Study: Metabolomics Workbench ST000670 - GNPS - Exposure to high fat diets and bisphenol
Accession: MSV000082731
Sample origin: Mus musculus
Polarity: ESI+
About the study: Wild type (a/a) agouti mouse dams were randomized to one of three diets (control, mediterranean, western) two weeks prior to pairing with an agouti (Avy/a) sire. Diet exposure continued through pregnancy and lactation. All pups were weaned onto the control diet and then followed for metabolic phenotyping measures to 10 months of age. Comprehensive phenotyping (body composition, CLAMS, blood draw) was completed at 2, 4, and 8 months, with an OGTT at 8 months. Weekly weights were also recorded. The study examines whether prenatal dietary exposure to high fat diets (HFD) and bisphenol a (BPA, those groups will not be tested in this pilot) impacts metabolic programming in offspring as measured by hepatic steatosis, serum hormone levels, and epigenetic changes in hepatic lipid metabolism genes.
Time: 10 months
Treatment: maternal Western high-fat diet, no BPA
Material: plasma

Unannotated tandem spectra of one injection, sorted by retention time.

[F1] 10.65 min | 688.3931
strong (>30%): 673.5903
medium (5-30%): 369.3509 371.3606
weak (<5%): 175.1480 177.1616 233.1529 243.2088 247.2459 273.2550 301.2922 305.2421 325.2509 357.2837 371.2985 385.3106 387.3136 397.3064 411.3260 425.3400 451.3634 453.3880 465.3690 545.4987 671.4162 673.4853 674.6017

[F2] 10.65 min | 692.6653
strong (>30%): 369.3518 370.3549 371.3586
weak (<5%): 135.1159 147.1161 148.1193 149.1309 161.1316 162.1350 175.1470 243.2096 244.2134 259.2401 260.2444 288.2763 673.5870 675.5980

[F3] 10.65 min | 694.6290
strong (>30%): 369.3513 370.3545 371.3575
medium (5-30%): 372.3622 579.5342 692.6246 694.6288
weak (<5%): 135.1170 147.1166 148.1193 161.1319 162.1341 175.1474 176.1502 189.1634 203.1805 215.1770 216.1810 230.2003 233.2262 243.2092 244.2137 257.2241 258.2289 259.2399 273.2573 288.2785 373.3655

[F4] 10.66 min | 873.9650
strong (>30%): 551.5027 577.5186
medium (5-30%): 850.7862
weak (<5%): 239.2368 265.2515 549.4921 575.5022 576.5047 579.5322 601.5184

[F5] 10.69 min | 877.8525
strong (>30%): 577.5165 578.5198 603.5326 604.5360
medium (5-30%): 265.2523 575.5034 576.5065 579.5323 580.5341 860.7785
weak (<5%): 239.2363 247.2414 266.2554 313.2735 339.2896 340.2931 575.6779 576.6751 580.0936 602.6019 605.5524 606.5482 842.7624 874.9937

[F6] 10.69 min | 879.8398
strong (>30%): 577.5165 578.5212 579.5263 580.5291 604.5368 605.5418 606.5450
medium (5-30%): 603.5321 862.7843
weak (<5%): 265.2508 266.2557 575.5025 576.5044 581.5397 582.5437 876.9908

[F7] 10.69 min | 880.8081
strong (>30%): 579.5254 580.5292 605.5419 606.5444 880.8145
medium (5-30%): 577.5177 578.5216 581.5314 604.5361 607.5465
weak (<5%): 265.2537 266.2543 267.2581 576.5079 582.5429 603.5360 862.7869 863.7912

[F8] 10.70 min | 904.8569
strong (>30%): 603.5318 604.5366 605.5397
medium (5-30%): 576.5073 577.5125 578.5223 579.5255 602.5227 606.5544 607.5562 630.5540 631.5580 887.7984
weak (<5%): 265.2519 266.2551 339.2892 340.2927 575.5025 601.5185 629.5495 632.5699 633.5727 869.7867 901.9219

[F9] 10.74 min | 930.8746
strong (>30%): 602.5228 603.5284 630.5555 631.5599 632.5703 633.5735 907.7729 913.8147
medium (5-30%): 578.5206 579.5259 600.5068 601.5154 604.5385 605.5432 629.5496 656.5704 657.5743 895.8015
weak (<5%): 577.5161 606.5507 607.5596 628.5400 927.8578

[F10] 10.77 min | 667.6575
strong (>30%): 369.3503 370.3539
medium (5-30%): 147.1159 161.1316
weak (<5%): 135.1159 148.1193 149.1317 162.1349 175.1472 176.1497 189.1622 203.1785 215.1788 217.1942 229.1941 233.2253 234.2289 243.2101 244.2135 247.2409 257.2251 258.2291 259.2412 260.2447 273.2567 287.2726 288.2759 369.1756

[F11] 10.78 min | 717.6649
strong (>30%): 369.3517 370.3552
weak (<5%): 135.1156 147.1160 149.1317 161.1310 162.1346 175.1471 189.1635 203.1784 215.1790 229.1946 233.2263 243.2094 244.2126 247.2407 257.2252 259.2410 260.2458 273.2556 287.2730 288.2775 700.6082

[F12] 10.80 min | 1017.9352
strong (>30%): 369.3508 933.7865 1017.9352
weak (<5%): 147.1151 161.1314 243.2099 259.2408 647.5756 649.5872 729.6537 737.6945 934.7866

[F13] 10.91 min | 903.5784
strong (>30%): 604.5366 883.7720
medium (5-30%): 603.5335 605.5496
weak (<5%): 575.5004 576.5059 577.5179 601.5178 602.5217 606.5513 607.5687 627.5331 629.5488 630.5524 631.5661 860.8123 886.7921

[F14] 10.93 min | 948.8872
strong (>30%): 909.7885 942.8451 948.8903
medium (5-30%): 88.1128 599.5018 645.5800 925.8239
weak (<5%): 59.0621 100.1125 591.5312 601.5232 603.5317 605.5450 615.5259 617.5523 619.5624 621.5740 627.5337 629.5524 641.5547 643.5668 646.5925 647.5977 669.5886 907.8004 924.9078 939.8069 945.8516

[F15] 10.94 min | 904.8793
strong (>30%): 575.5033 577.5184 603.5342 605.5483 607.5648 631.5649
medium (5-30%): 579.5317 633.5810 887.8060
weak (<5%): 263.2367 265.2520 604.5388 901.9262

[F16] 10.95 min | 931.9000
strong (>30%): 602.5223 603.5345 604.5377 631.5656 632.5680 634.5851
medium (5-30%): 576.5061 601.5189 606.5513 629.5493 630.5535 633.5824 657.5808 658.5850 914.8249
weak (<5%): 263.2365 265.2521 339.2885 575.5024 577.5176 578.5215 605.5499 659.5949 660.6006 896.8146 928.8636

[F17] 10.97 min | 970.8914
strong (>30%): 945.8620
medium (5-30%): 601.5186 603.5314 604.5406 618.5544 632.5673 645.5811 646.5847 648.5995 671.5933 935.7997
weak (<5%): 589.5187 590.5258 602.5230 617.5487 630.5509 631.5674 647.5931 649.6191 659.5944 660.6020 672.5979 673.6146 928.8435 953.8491 953.8882

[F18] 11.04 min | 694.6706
strong (>30%): 369.3513 397.3832
medium (5-30%): 579.5350
weak (<5%): 135.1160 147.1160 161.1314 175.1468 189.1628 203.1778 215.1776 243.2096 257.2263 287.2719 668.6368

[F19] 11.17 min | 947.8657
strong (>30%): 937.8190
medium (5-30%): 647.5968 648.6008
weak (<5%): 578.5223 592.5359 603.5355 604.5360 620.5710 632.5684 655.5643 674.6168

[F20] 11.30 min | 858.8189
strong (>30%): 843.7778 858.8220
medium (5-30%): 559.5422 561.5586 565.5591 786.5952 810.6012 838.6261 838.7795 841.8052
weak (<5%): 369.3514 370.3547 535.5431 585.5604 587.5694 593.5788 738.5550 738.5753 738.6065 756.5869 785.5834 798.6086 821.7965 838.8309 841.8889 843.5745 843.6085 843.6798

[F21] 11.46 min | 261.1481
strong (>30%): 98.9755 99.9779 116.9861 134.9946 158.0117 159.0148 176.0219 177.0235 177.0530 178.0493 195.0172 195.0527 196.0188 201.0651 218.0672 219.0374 219.0670 238.0664
medium (5-30%): 102.1308 116.9972 140.0012 141.0057 160.0375 173.1344 177.0071 196.0379 196.0568 219.1195

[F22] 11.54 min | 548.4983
strong (>30%): 329.2134 419.3506 475.4138 515.4084
medium (5-30%): 107.0502 143.0154 149.0594 163.1105 167.0703 219.1737 383.3278 383.3460 413.2845 515.3482 531.4037 531.4721 532.3806 532.4310 532.4606
weak (<5%): 88.1141 102.1273 121.0641 167.0912 205.1214 273.1883 347.2230 507.2668 532.2806

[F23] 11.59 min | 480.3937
strong (>30%): 88.1125 89.1157 480.3934
medium (5-30%): 463.3781
weak (<5%): 88.0741 90.1183 102.1276 239.1470 355.1464 375.2454 379.2518 390.9903 397.1524 399.2834 400.3364 403.0247 403.3487 408.9897 414.2705 420.2030 445.3596

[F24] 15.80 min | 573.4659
strong (>30%): 573.4636
medium (5-30%): 59.0620
weak (<5%): 88.1129 182.1913 355.2828 383.3128 384.3155 412.3560 413.2646 414.2676 415.2730 427.0951 455.2269 471.1843 487.2188 513.2418 513.2833 538.4851 556.3459 556.4241

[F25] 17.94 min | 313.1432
strong (>30%): 91.0544 149.0223
medium (5-30%): 205.0849
weak (<5%): 59.0611 65.0398 74.0973 88.1130 121.0275 123.0770 127.0861 142.0905 167.0330 211.1084 212.1393 239.0680 296.1353 296.1863

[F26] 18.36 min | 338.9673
strong (>30%): 195.0168 237.0268 292.9846 338.9677
medium (5-30%): 98.9752 158.9960 177.0060 208.9632 219.0146 237.0635 250.9730 256.9636 274.9738 279.0355 335.0308
weak (<5%): 116.9865 127.0851 172.9418 177.0339 190.9546 198.9876 210.9566 219.0475 256.1281 272.9601 276.1960 279.0682 315.9970
